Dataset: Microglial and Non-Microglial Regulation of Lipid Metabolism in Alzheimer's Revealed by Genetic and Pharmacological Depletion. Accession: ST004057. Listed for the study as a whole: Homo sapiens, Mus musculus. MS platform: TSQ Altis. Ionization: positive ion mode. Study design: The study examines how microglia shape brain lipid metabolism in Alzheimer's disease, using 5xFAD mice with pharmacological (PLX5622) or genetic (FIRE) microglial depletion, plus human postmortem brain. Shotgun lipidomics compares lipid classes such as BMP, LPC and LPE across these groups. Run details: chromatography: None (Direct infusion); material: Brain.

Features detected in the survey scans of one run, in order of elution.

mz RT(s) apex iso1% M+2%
627.4 390 3.8e5 - -
847.9 391 4.4e5 - -
731.2 391 4.2e5 - -
957.1 391 3.8e5 - -
864.1 391 3.7e5 68 -
690.5 391 3.6e5 - -
953.2 391 3.5e5 91 -
629.5 392 5.7e5 - -
628.3 392 5.0e5 - -
751.8 392 3.6e5 - -
704.4 392 4.6e5 - -
943.9 392 4.3e5 - -
718.4 393 3.8e5 - -
719.5 393 3.8e5 - -
650.0 394 4.7e5 - -
603.0 394 4.0e5 - -
804.9 394 3.5e5 - -
930.8 395 1.5e6 - -
928.7 396 6.6e5 - -
802.5 396 6.4e5 - -
636.5 396 4.0e5 - -
828.5 396 4.7e5 - -
804.0 396 4.6e5 - -
992.5 398 3.6e5 77 -
890.5 400 3.9e5 - -
651.6 400 4.1e5 - -
908.6 400 3.7e5 - -
880.6 401 4.1e5 - -
656.2 402 4.3e5 - -
657.3 402 4.2e5 - -
802.1 402 4.1e5 - -
630.4 402 3.5e5 - -
764.5 403 8.1e5 - -
833.6 403 4.1e5 - -
705.7 404 5.7e5 - -
635.1 404 4.5e5 - -
729.4 404 4.0e5 - -
844.1 404 3.7e5 - -
778.0 404 5.8e5 - -
657.0 404 3.7e5 - -
750.6 405 4.8e5 - -
646.1 405 3.7e5 - -
822.1 405 3.7e5 - -
612.7 407 4.9e5 - -
820.7 407 4.0e5 - -
825.1 407 3.7e5 - -
665.2 408 5.5e5 - -
704.1 410 3.9e5 - -
862.5 410 3.7e5 72 -
758.2 411 4.3e5 - -
605.0 411 3.7e5 - -
619.5 412 3.9e5 - -
787.0 412 5.2e5 - -
821.8 412 3.8e5 - -
726.2 412 3.6e5 - -
624.9 413 3.6e5 - -
898.3 414 3.7e5 - -
779.8 415 4.3e5 - -
745.9 416 4.5e5 - -
636.6 416 3.7e5 - -
